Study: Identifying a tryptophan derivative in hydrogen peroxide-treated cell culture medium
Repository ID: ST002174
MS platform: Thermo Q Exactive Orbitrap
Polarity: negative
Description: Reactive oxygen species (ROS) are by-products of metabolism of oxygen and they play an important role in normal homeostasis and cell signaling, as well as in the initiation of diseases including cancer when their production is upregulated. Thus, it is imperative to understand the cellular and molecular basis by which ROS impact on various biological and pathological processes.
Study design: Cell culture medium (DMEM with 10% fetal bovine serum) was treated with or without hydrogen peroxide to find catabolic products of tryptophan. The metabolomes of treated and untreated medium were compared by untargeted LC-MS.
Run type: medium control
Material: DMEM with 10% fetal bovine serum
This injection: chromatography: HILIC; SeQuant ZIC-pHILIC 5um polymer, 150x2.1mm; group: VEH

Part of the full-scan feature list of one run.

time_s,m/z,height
640,318.096,1.4e7
640,171.006,8.2e6
640,226.048,3.8e5
640,134.894,2.3e5
640,125.000,2.3e5
642,256.095,2.0e6
642,197.021,1.8e6
643,118.050,1.7e7
643,119.053,7.1e5
643,662.104,6.3e5
643,375.154,3.8e5
645,123.060,1.1e6
645,74.024,5.9e5
645,253.915,3.5e5
645,251.918,2.6e5
647,298.114,1.9e6
647,259.091,2.2e5
649,130.061,8.7e5
650,107.035,7.9e5
650,292.016,4.3e5
650,109.040,2.5e5
653,121.028,4.5e6
655,165.018,1.9e7
655,88.039,3.7e6
655,166.053,3.3e5
656,172.957,9.4e5
656,92.046,3.0e5
658,154.061,3.7e6
660,71.013,2.5e5
661,163.073,3.1e6
661,242.052,3.5e5
661,179.055,3.1e5
661,95.979,2.8e5
661,113.023,2.4e5
664,161.045,6.4e5
664,193.073,3.3e5
664,235.075,3.0e5
666,330.142,1.0e6
666,324.044,3.8e5
667,311.093,3.3e6
667,309.087,9.5e5
667,306.077,4.6e5
667,323.147,4.0e5
667,265.086,3.5e5
667,307.080,2.7e5
667,108.011,2.3e5
667,308.083,2.1e5
669,150.112,4.1e5
669,301.165,4.0e5
669,150.045,4.0e5
670,150.078,5.1e7
670,132.067,2.0e6
670,149.074,1.9e6
670,146.058,1.8e6
670,172.060,7.5e5
670,145.061,6.8e5
670,297.075,3.7e5
670,148.071,3.2e5
670,436.108,2.5e5
672,150.044,5.2e5
672,271.004,4.9e5
672,275.093,4.4e5
672,123.981,3.7e5
672,151.074,3.1e5
672,297.973,2.6e5
674,124.006,3.6e7
674,249.022,9.5e5
674,125.010,7.4e5
674,150.110,3.4e5
674,125.006,2.5e5
674,79.956,2.3e5
678,333.145,2.8e5
678,124.032,2.4e5
680,110.984,8.1e5
680,151.095,6.8e5
680,307.074,4.6e5
682,106.040,1.8e6
682,107.035,6.4e5
682,173.044,5.6e5
682,147.042,4.6e5
683,151.062,8.5e7
683,149.055,2.6e7
683,146.045,9.7e6
683,147.048,7.5e6
683,148.052,6.6e6
683,133.051,4.8e6
683,106.068,4.6e6
683,152.059,3.5e6
683,131.044,1.4e6
683,105.065,1.4e6
683,128.034,6.2e5
683,102.055,5.5e5
683,104.062,5.1e5
683,103.058,4.0e5
683,129.038,3.5e5
683,130.041,3.0e5
685,334.129,3.4e6
685,332.122,8.6e5
685,329.112,3.0e5
685,330.115,2.7e5
685,331.119,2.6e5
687,167.034,4.8e5
688,244.059,2.5e7
688,96.968,1.6e7
688,182.058,1.3e7
688,122.984,1.8e6
688,95.961,1.7e6
688,245.062,1.6e6
688,280.036,1.1e6
688,183.061,6.1e5
688,168.042,5.4e5
688,243.075,2.1e5
690,78.958,3.1e6
690,152.011,1.4e6
690,427.125,1.3e6
690,365.125,4.4e5
690,151.029,4.0e5
690,548.192,3.2e5
691,178.053,1.8e6
691,176.047,6.9e5
691,174.040,4.4e5
691,177.050,3.2e5
691,175.043,3.0e5
698,123.901,5.0e5
700,89.043,3.0e5
701,136.043,1.8e7
701,137.040,8.0e6
701,134.036,6.8e6
701,132.029,5.2e6
701,133.033,3.3e6
701,135.039,3.0e6
701,91.049,1.1e6
701,92.046,4.9e5
701,90.046,2.8e5
701,119.016,2.3e5
704,106.040,3.1e6
704,107.035,1.1e6
704,109.040,3.6e5
704,83.024,3.5e5
704,145.051,2.6e5
704,132.056,2.4e5
704,163.062,2.2e5
704,131.035,2.1e5
706,171.006,6.2e6
706,214.048,4.6e6
707,74.024,2.3e6
710,116.045,4.9e5
712,104.034,7.8e6
712,108.041,8.2e5
712,278.001,4.2e5
714,273.038,7.6e6
717,210.028,1.7e6
717,326.039,4.0e5
718,609.086,9.1e5
718,304.039,2.7e5
718,608.083,2.6e5
718,607.080,2.5e5
718,606.076,2.2e5
721,258.038,5.4e5
722,121.032,1.6e6
722,117.018,6.5e5
722,119.025,4.9e5
722,118.022,2.4e5
724,152.046,3.6e6
724,150.039,1.2e6
724,147.029,1.0e6
724,148.032,3.5e5
724,149.036,3.1e5
726,168.990,7.2e5
726,341.109,3.2e5
732,106.040,2.0e6
732,107.035,8.1e5
732,132.056,2.1e5
733,76.969,2.8e5
733,112.039,2.3e5
735,94.979,6.1e6
735,235.953,3.3e5
735,173.957,2.3e5
736,172.957,2.5e6
736,232.924,2.8e5
736,208.934,2.3e5
737,154.946,4.2e5
744,150.030,4.2e6
744,105.037,1.2e6
744,148.023,1.2e6
744,145.013,4.6e5
744,146.017,3.4e5
744,147.020,3.4e5
755,103.003,5.1e5
756,333.059,9.1e6
761,355.042,2.8e5
769,100.985,5.2e5
770,137.026,2.6e7
770,135.020,9.1e6
770,133.013,7.2e6
770,136.023,3.8e6
770,117.009,6.2e5
770,115.003,4.6e5
770,118.013,2.6e5
772,134.017,4.5e6
772,119.016,1.6e6
772,116.006,2.9e5
782,208.084,2.1e5
788,568.059,1.2e6
788,359.120,9.3e5
788,565.049,3.5e5
788,168.990,3.4e5
788,567.056,3.0e5
788,566.053,3.0e5
789,179.055,1.3e7
789,361.008,6.9e5
789,283.030,6.3e5
789,367.106,4.9e5
789,201.037,4.8e5
789,161.045,4.4e5
789,191.058,2.7e5
789,242.052,2.4e5
790,215.032,1.0e6
792,277.033,4.1e5
793,193.064,1.5e6
793,189.051,7.2e5
793,191.058,4.9e5
793,190.054,2.5e5
793,192.061,2.3e5
796,152.985,2.3e5
807,132.029,2.8e5
809,179.049,2.2e6
809,136.043,1.1e6
809,177.042,7.5e5
809,175.035,5.1e5
809,134.036,3.9e5
809,178.045,3.7e5
809,176.039,3.7e5
809,259.022,2.5e5
810,430.098,5.0e5
810,434.105,4.6e5
812,96.968,2.2e6
813,241.012,2.9e5
820,78.958,2.9e5
826,174.946,3.6e5
826,293.101,2.5e5
830,343.083,5.7e5
835,270.925,2.4e5
846,614.156,3.4e5
846,310.587,2.6e5
846,311.084,2.2e5
847,621.179,4.3e6
847,310.085,2.7e6
847,619.173,2.6e6
847,309.082,1.5e6
847,616.163,1.3e6
847,617.166,1.2e6
847,618.170,8.2e5
847,307.577,7.8e5
847,308.079,7.5e5
847,308.580,5.4e5
847,615.160,2.8e5
847,306.574,2.2e5
861,270.925,6.8e5
861,252.915,4.2e5
861,348.903,2.7e5
864,194.936,2.3e5
865,88.987,9.7e5
867,174.937,1.2e6
868,96.941,3.7e5
869,96.976,6.3e5
872,96.959,8.5e7
873,216.909,1.3e6
873,118.941,9.7e5
875,194.927,3.6e7
875,96.976,1.1e6
875,97.958,6.1e5
875,195.926,5.4e5
875,176.916,5.0e5
875,152.917,2.3e5
878,254.894,2.9e5
879,96.941,3.3e5
879,314.877,2.7e5
883,138.970,2.7e5
883,173.008,2.2e5
884,177.022,5.0e5
888,270.925,7.5e5
888,252.915,3.0e5
888,348.903,2.4e5
899,195.033,3.5e5
899,191.019,2.2e5
903,106.040,1.9e6
903,107.035,6.7e5
903,109.040,2.9e5
903,83.024,2.3e5
926,309.078,2.7e5
963,107.035,2.5e5
1014,194.905,3.9e5
1082,194.905,4.8e5
1082,116.927,4.7e5
1089,91.021,1.8e6
1108,112.936,4.2e5
1135,172.957,1.6e6
1135,154.946,2.6e5
1136,106.040,5.5e5
1136,75.008,4.2e5
1140,145.097,9.5e5
1143,153.112,2.7e5
1155,235.953,2.9e5
1161,90.970,8.0e5
1161,74.993,2.2e5
1195,106.040,6.8e5
1195,107.035,2.1e5
1203,173.104,1.3e6
1206,183.112,1.2e6
1232,96.959,8.4e5
1264,106.040,5.1e5
1332,106.040,8.4e5
1335,107.035,2.8e5
1368,90.970,9.2e5
1373,74.993,2.3e5
1422,106.040,4.9e5
1428,156.908,2.4e5
1448,94.992,1.1e6
1452,146.965,2.9e5
1456,120.971,2.1e5
1461,156.942,3.8e5
1466,291.895,2.2e5
1470,106.040,4.4e5
1473,80.011,4.5e6
1473,273.925,2.9e5
1473,228.957,2.2e5
1473,122.942,2.2e5
1475,167.960,4.5e5
1475,100.966,4.3e5
1475,303.621,2.7e5
1475,474.362,2.3e5
1477,590.816,8.2e5
1477,162.921,7.9e5
1477,771.746,7.5e5
1477,228.869,6.1e5
1477,579.825,5.9e5
1477,537.834,5.7e5
1477,184.969,5.4e5
1477,493.869,5.4e5
1477,524.869,5.2e5
1477,683.441,4.5e5
1477,190.943,4.0e5
1477,630.835,3.9e5
1477,663.809,3.5e5
1477,613.299,3.2e5
1477,641.826,3.2e5
1477,188.891,3.2e5
1477,749.763,2.8e5
1477,334.785,2.7e5
1477,696.781,2.5e5
1477,463.371,2.3e5
1477,74.269,2.3e5
1479,228.931,7.7e7
1479,400.868,5.5e7
1479,294.904,4.8e7
1479,334.896,4.0e7
1479,367.882,2.1e7
1479,440.861,1.4e7
1479,506.833,1.1e7
1479,612.798,9.8e6
1479,206.949,7.4e6
1479,484.851,5.4e6
1479,378.886,5.3e6
1479,312.914,5.0e6
1479,546.826,4.4e6
1479,440.886,2.8e6
1479,431.868,2.4e6
1479,348.388,2.2e6
1479,462.869,2.1e6
1479,559.815,2.0e6
1479,420.878,1.4e6
1479,930.693,1.3e6
1479,632.794,1.1e6
1479,515.851,1.0e6
1479,526.829,9.2e5
1479,738.759,8.8e5
1479,546.851,8.8e5
1479,164.963,7.5e5
1479,183.983,7.2e5
1479,165.973,7.2e5
1479,654.789,6.6e5
1479,791.740,5.9e5
1479,162.996,5.3e5
1479,480.854,4.9e5
1479,610.825,4.8e5
1479,390.379,3.8e5
1479,190.954,3.7e5
1479,707.771,3.4e5
1479,877.711,3.3e5
1479,643.798,3.1e5
1479,886.728,2.9e5
1479,802.745,2.9e5
1479,185.971,2.9e5
1479,387.879,2.9e5
1479,354.893,2.7e5
1479,139.993,2.6e5
1479,719.264,2.6e5
1479,705.799,2.4e5
1479,739.262,2.2e5
